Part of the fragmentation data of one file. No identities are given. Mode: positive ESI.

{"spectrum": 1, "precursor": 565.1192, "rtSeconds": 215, "mz": [565.1192], "abundance": [999]}

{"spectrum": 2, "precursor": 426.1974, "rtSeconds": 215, "mz": [426.1974], "abundance": [999]}

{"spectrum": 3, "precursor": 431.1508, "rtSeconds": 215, "mz": [133.1013, 137.0598, 137.0962, 141.9587, 163.0389, 191.1431, 209.1537, 314.1751, 325.0919, 338.1235, 371.2067, 390.2125, 390.2488, 393.1884, 394.1917, 395.2041, 413.2147, 416.2644, 417.2680, 426.1971, 427.2005, 431.1514], "abundance": [422, 273, 240, 120, 242, 559, 279, 110, 134, 110, 361, 134, 219, 773, 154, 297, 126, 999, 224, 824, 172, 423]}

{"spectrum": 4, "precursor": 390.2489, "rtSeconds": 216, "mz": [390.2489], "abundance": [999]}

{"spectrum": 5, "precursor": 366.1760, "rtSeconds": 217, "mz": [366.1761], "abundance": [999]}

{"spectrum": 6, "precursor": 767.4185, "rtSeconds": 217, "mz": [767.4185], "abundance": [999]}

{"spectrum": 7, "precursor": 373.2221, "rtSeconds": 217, "mz": [373.2221], "abundance": [999]}

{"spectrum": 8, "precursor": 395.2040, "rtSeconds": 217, "mz": [395.0977, 395.2050, 395.3126], "abundance": [7, 999, 6]}

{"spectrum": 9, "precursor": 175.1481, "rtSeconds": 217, "mz": [175.1481], "abundance": [999]}

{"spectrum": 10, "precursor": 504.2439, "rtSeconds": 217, "mz": [140.0683, 141.9588, 158.9615, 182.9854, 193.1589, 211.1694, 270.0972, 299.0739, 373.2224, 374.2259, 383.1679, 395.2044, 396.2077, 401.2623, 418.2802, 419.2838, 476.2132, 477.2166, 478.2186, 481.1684, 482.1717, 504.2440], "abundance": [61, 54, 52, 62, 59, 95, 54, 59, 372, 74, 60, 288, 59, 66, 272, 61, 999, 238, 54, 523, 122, 104]}

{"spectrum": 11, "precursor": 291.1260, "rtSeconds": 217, "mz": [291.1260], "abundance": [999]}

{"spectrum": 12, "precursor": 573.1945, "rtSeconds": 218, "mz": [573.1945], "abundance": [999]}

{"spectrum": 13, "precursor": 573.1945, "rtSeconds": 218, "mz": [96.8581, 96.8649, 102.9903, 176.9207, 261.1406, 573.1954], "abundance": [47, 81, 24, 30, 27, 999]}

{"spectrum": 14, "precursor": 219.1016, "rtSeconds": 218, "mz": [219.1016], "abundance": [999]}

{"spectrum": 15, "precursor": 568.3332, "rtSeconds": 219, "mz": [568.3332], "abundance": [999]}

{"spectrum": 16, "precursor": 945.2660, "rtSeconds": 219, "mz": [945.2660], "abundance": [999]}

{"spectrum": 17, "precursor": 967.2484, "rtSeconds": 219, "mz": [85.0297, 96.8617, 143.1697, 187.1491, 365.0880, 396.7151, 493.1320, 967.2439], "abundance": [84, 999, 76, 80, 269, 81, 139, 156]}

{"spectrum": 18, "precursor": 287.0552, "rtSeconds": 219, "mz": [287.0551], "abundance": [999]}

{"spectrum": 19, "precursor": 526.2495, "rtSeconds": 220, "mz": [526.2495], "abundance": [999]}

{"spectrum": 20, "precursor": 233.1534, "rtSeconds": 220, "mz": [125.9864, 127.0390, 130.0862, 140.0679, 141.9585, 144.1017, 158.9612, 163.0387, 171.1490, 181.0494, 181.1222, 182.9850, 184.9854, 191.1429, 193.1586, 194.1175, 197.1171, 198.1204, 207.1378, 211.1690, 225.1482, 233.1534], "abundance": [58, 142, 59, 93, 145, 84, 74, 156, 96, 58, 51, 173, 62, 67, 52, 67, 999, 109, 57, 92, 79, 169]}

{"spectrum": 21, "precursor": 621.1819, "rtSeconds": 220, "mz": [621.1819], "abundance": [999]}

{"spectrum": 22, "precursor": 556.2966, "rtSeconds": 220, "mz": [556.2966], "abundance": [999]}

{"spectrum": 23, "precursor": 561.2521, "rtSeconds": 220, "mz": [561.2521], "abundance": [999]}

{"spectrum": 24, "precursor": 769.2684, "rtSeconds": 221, "mz": [769.2684], "abundance": [999]}

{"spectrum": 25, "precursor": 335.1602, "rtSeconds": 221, "mz": [335.1602], "abundance": [999]}

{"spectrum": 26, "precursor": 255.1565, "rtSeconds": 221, "mz": [125.9865, 139.9878, 140.0681, 141.9586, 158.9613, 161.1324, 171.1491, 179.1066, 179.1430, 182.0811, 182.9852, 184.9855, 193.1587, 194.1176, 197.1172, 197.1535, 198.1205, 211.1692, 215.1642, 233.1747, 242.1750, 255.1566], "abundance": [115, 88, 330, 248, 173, 112, 157, 95, 259, 86, 292, 165, 95, 104, 999, 393, 102, 95, 460, 196, 118, 466]}

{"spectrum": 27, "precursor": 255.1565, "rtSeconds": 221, "mz": [54.3561, 73.6326, 83.2011, 96.8606, 99.5391, 107.4191, 255.1572], "abundance": [30, 34, 33, 112, 30, 31, 999]}

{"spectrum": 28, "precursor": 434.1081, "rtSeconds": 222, "mz": [434.1082], "abundance": [999]}

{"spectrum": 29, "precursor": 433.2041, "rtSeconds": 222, "mz": [433.2041], "abundance": [999]}

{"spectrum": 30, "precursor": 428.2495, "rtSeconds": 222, "mz": [428.2495], "abundance": [999]}
